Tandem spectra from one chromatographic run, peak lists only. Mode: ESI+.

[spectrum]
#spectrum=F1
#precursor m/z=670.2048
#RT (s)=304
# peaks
670.1951; 37
468.1050; 189
467.1127; 115
466.1112; 1000
465.1125; 220
464.1141; 218
346.1288; 20
345.1236; 31
313.1246; 38
283.0491; 20
281.0384; 51
279.0234; 30
251.0119; 32
219.0236; 28
212.1066; 23
205.0015; 51
193.0544; 22
172.1172; 131
140.1458; 44
128.1438; 43
117.0587; 21
116.0538; 173

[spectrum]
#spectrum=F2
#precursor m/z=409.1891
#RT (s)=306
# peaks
332.2272; 64
280.0314; 65
205.0871; 42
204.0881; 1000
186.0921; 71
174.1178; 58
172.1178; 528
170.1096; 107
153.9570; 38
151.0333; 67
116.0526; 267
89.0431; 94
88.0242; 62

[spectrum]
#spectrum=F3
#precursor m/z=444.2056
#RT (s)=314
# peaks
426.3402; 36
366.2781; 40
329.2819; 39
329.1453; 47
328.1210; 115
327.1217; 1000
281.1135; 62
245.0823; 130
227.0693; 464
226.9765; 76
226.1255; 42
223.1665; 34
220.0751; 42
200.0768; 58
199.0201; 74
186.0480; 38
175.0346; 79
153.0777; 40
136.9889; 32
128.0615; 32
84.0519; 80
83.0494; 778

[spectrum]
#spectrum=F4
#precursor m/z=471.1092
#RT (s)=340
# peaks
471.1074; 1000
395.3501; 32
395.1705; 17
394.3466; 495
341.2785; 28
322.2457; 32
319.2171; 21
300.9926; 16
286.0353; 101
285.0292; 20
284.0182; 16
236.0696; 23
180.0484; 19
172.1157; 379
172.0703; 22
135.1012; 16
134.9734; 17
134.0971; 250
128.1447; 58
119.0591; 18
117.0579; 21
116.0547; 400

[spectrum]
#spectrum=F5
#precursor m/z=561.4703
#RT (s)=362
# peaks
561.4642; 62
521.3174; 40
513.0870; 50
498.2337; 65
462.0782; 32
430.8409; 31
427.3203; 52
321.2921; 45
298.3111; 40
283.3195; 257
282.3172; 1000
279.9007; 55
232.8944; 38
221.2100; 52
177.1621; 36
175.0974; 41
150.1346; 45
147.0694; 62
135.0843; 70
132.0541; 66
100.9270; 42
71.0875; 60

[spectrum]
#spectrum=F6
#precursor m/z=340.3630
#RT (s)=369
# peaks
322.3395; 145
272.1591; 163
256.1612; 383
214.1260; 206
214.0862; 117
200.1121; 456
200.0612; 171
189.0561; 234
187.0952; 505
186.0915; 1000
174.0868; 296
173.0844; 857
172.9872; 193
160.0754; 278
104.0635; 125
83.0908; 305

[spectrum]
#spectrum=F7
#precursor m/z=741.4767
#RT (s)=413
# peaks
685.4189; 25
665.4765; 35
664.4611; 332
663.4562; 1000
608.3927; 185
607.3930; 609
607.3159; 34
552.3337; 109
551.3334; 563
496.2684; 247
495.2668; 980
440.2022; 151
439.2032; 620
384.1489; 127
383.1441; 333
383.0890; 37
328.0758; 32
327.0757; 186
307.1140; 20
251.0442; 89
161.1352; 29
147.1150; 33

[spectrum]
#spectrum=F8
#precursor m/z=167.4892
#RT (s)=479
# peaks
150.9213; 87
138.9901; 341
134.9577; 60
134.9233; 108
128.9988; 152
125.9939; 185
121.9912; 280
120.9825; 94
119.9036; 53
117.9728; 74
116.9108; 100
109.0069; 267
108.9647; 98
108.0166; 188
103.9519; 119
100.9952; 235
100.1139; 150
100.0007; 1000
96.0268; 148
91.9852; 308

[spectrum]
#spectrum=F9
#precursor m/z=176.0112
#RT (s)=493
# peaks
146.0077; 277
130.0395; 51
125.0131; 41
120.9645; 40
119.8712; 55
116.9931; 49
116.0065; 503
105.0195; 61
104.0146; 599
99.0237; 49
97.9931; 42
97.0041; 42
95.9971; 128
95.0687; 60
95.0088; 1000
94.9910; 207
94.8916; 43
86.9943; 156
86.0051; 490
79.0239; 78
77.9893; 60
77.0005; 59

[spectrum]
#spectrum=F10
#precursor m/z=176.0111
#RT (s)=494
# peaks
146.0065; 87
138.9741; 49
125.9960; 32
125.0063; 33
118.9919; 33
118.9403; 54
116.0058; 355
109.9888; 30
109.0072; 28
107.9919; 30
106.9999; 64
104.0158; 510
100.0191; 38
99.0059; 49
95.9976; 84
95.0103; 1000
86.9946; 42
86.0056; 219
81.0917; 14
76.9995; 104

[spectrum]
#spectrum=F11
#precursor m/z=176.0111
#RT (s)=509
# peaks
146.0052; 37
138.9984; 35
125.0132; 73
116.1379; 67
116.0063; 352
108.0959; 50
107.9656; 19
106.9923; 79
105.0135; 42
104.0139; 240
97.0050; 39
96.0112; 52
95.9893; 31
95.0518; 31
95.0098; 1000
86.9925; 120
86.8641; 55
86.0060; 350
79.0254; 30
77.0025; 49

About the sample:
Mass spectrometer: Maxis II HD Bruker q-TOF
Preparation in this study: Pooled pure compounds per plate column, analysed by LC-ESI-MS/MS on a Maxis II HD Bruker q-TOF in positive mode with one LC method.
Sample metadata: run type: standard; material: 4-[2-(3,5-dimethyl-2-oxocyclohexyl)-2-hydroxyethyl]piperidine-2,6-dione
Data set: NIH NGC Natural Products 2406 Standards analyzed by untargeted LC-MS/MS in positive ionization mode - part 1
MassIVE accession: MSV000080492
